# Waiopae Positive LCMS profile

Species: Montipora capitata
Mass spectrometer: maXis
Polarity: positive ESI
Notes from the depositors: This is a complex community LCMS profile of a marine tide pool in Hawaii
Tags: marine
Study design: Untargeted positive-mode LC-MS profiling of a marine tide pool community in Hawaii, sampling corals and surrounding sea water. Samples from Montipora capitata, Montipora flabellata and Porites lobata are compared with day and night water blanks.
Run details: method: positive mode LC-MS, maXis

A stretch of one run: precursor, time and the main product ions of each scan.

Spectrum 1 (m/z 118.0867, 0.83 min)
strong (>30%): 118.0859
medium (5-30%): 101.0021 100.0233

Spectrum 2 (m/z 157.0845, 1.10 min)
strong (>30%): 157.0840
medium (5-30%): 140.9736 140.9548 125.0186

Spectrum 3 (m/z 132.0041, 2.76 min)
strong (>30%): 118.9578 113.9614 112.0203 111.0210 86.0992
medium (5-30%): 118.9404 115.9667 112.9439 110.0132 106.0125 100.0132 99.0115 97.0092 90.0514

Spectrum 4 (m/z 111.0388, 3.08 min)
strong (>30%): 99.0117 96.0085 87.0041
medium (5-30%): 111.0377 109.0335 109.0163 106.0165 103.0424 102.0356 100.0110 98.0092 97.0271 97.0098 92.9499 90.0077 88.0257 88.0092 79.0143

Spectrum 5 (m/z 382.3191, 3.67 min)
strong (>30%): 199.1300 183.1503 156.1374
medium (5-30%): 360.0314 316.8141 293.9920 292.8714 279.0728 266.0838 201.1414 200.1219 200.0741 195.1408 193.0908 184.1524 161.1007 145.0683 111.1170

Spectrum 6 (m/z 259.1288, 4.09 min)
strong (>30%): 243.0886 234.0018 229.0913 173.0055 171.9427 171.8488 165.0900 151.9790 129.0548 127.0769 121.0685 101.0719
medium (5-30%): 231.1031 187.1581 167.1607

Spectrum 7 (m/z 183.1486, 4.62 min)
strong (>30%): 183.1514 179.9752 179.0054 165.1357 161.0050 159.9666 156.1410 152.0776 143.9626 142.9734 142.0951 141.9578 137.1286 124.0845 116.9732 102.0901 101.9495 97.9722

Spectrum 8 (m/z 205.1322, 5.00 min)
strong (>30%): 205.1325
medium (5-30%): 202.0820 186.9625 182.9523 169.0843 165.1161 164.9446 159.1117 147.9785 144.0239
weak (<5%): 203.0838 96.0563

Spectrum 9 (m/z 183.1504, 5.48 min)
strong (>30%): 183.1524 165.0962 159.9704 157.0257 156.1400
medium (5-30%): 177.9758 165.1293 161.9625 160.9897 142.9614 141.9599 137.0563 114.9496 110.0632 97.0938 96.9684 95.0455

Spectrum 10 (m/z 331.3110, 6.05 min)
strong (>30%): 331.3120
medium (5-30%): 297.2390 273.2304 261.2268 260.1038 259.1331 244.2145 234.2219 231.1235 207.0092 192.0804 188.1408 164.1379 154.9937 129.0634 124.0863 122.0964 91.0463

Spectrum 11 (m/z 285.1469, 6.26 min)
strong (>30%): 268.2355 256.1689 253.1039 244.1221 240.1802 236.1389 229.0944 203.9914 200.1671 199.1556 194.0924 188.9988 182.0952 165.0835 149.0906 138.1362 111.0920 95.0920

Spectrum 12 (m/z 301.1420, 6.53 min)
strong (>30%): 301.1436
medium (5-30%): 299.0761 299.0533 283.0504 281.0468 266.2111 265.0282 260.1437 256.1631 256.1312 245.0772 238.1419 211.1967 187.1014 172.0839 151.1104 124.0980 111.0817

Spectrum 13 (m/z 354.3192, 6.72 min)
strong (>30%): 354.3233 332.3140 315.1889 314.3105 295.2759 292.0865 272.1317 240.1743 230.1441 205.1149 200.1308 145.0543 124.0824 113.0761 107.0532 100.0810 99.0651 93.0364

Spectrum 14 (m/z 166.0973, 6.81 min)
strong (>30%): 166.0984 150.0732 149.0664 148.0922 143.9970 125.9878 124.0864

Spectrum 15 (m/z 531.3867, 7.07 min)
strong (>30%): 531.3896 515.4131 515.4077 470.3107 330.2294 329.2140 194.0928 144.9825 143.0152 119.0839 115.0203
medium (5-30%): 508.2827 499.3522 368.0638 343.1812 315.1785 172.0735 104.1051

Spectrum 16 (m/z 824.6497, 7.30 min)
strong (>30%): 824.6576 184.0732
medium (5-30%): 790.0663 643.2861 641.5826 641.5021 566.3044 561.3658 541.6195 538.3575 370.2208 268.0201 229.1150 225.0729 180.1013 165.1229 164.0745 162.1141

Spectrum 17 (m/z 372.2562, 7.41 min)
strong (>30%): 372.2581
medium (5-30%): 370.3059 355.0693 340.2274 315.1044 294.2213 286.0154 283.2813 268.0114 236.2403 227.2301 162.9031 146.0346 125.1359 111.1188 109.0935 100.0259 97.1007

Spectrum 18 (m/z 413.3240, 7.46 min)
strong (>30%): 413.3250
medium (5-30%): 411.7283 411.2993 393.8161 380.7938 373.1960 354.2747 349.2961 300.1677 247.0415 212.0986 210.0966 201.0992 156.0753 151.1051 148.9861 105.0687 93.0708

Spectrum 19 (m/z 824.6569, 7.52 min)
strong (>30%): 824.6550 537.4096 184.0728
medium (5-30%): 822.6550 678.4376 642.6735 641.5833 539.3843 468.3077 397.0119 334.2233 328.1586 315.1644 311.2548 282.1279 181.0934 113.1323 98.9821

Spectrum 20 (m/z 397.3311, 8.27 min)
strong (>30%): 395.3492 395.3147 395.2443 352.8171 351.8505 331.1800 274.8015 257.0418 254.1174 245.1299 229.0825 184.0835 176.0633 168.0696 135.1127 101.0731 98.9839 83.0855

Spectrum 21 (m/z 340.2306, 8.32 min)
strong (>30%): 340.2325 294.2576
medium (5-30%): 299.2275 295.2203 294.2301 254.2403 244.8366 236.2458 213.1740 171.0857 158.0312 151.0732 142.1184 140.0589 139.1145 117.0202 112.0200 99.0054

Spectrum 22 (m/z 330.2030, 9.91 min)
strong (>30%): 230.1389 207.1272 124.0849
medium (5-30%): 328.1493 291.1002 270.0840 266.1153 231.1233 216.0134 208.1434 208.1176 201.1604 180.8996 167.1009 165.1108 125.0715 123.9422 107.0567

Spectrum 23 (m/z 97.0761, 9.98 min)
strong (>30%): 97.0754
weak (<5%): 78.6423
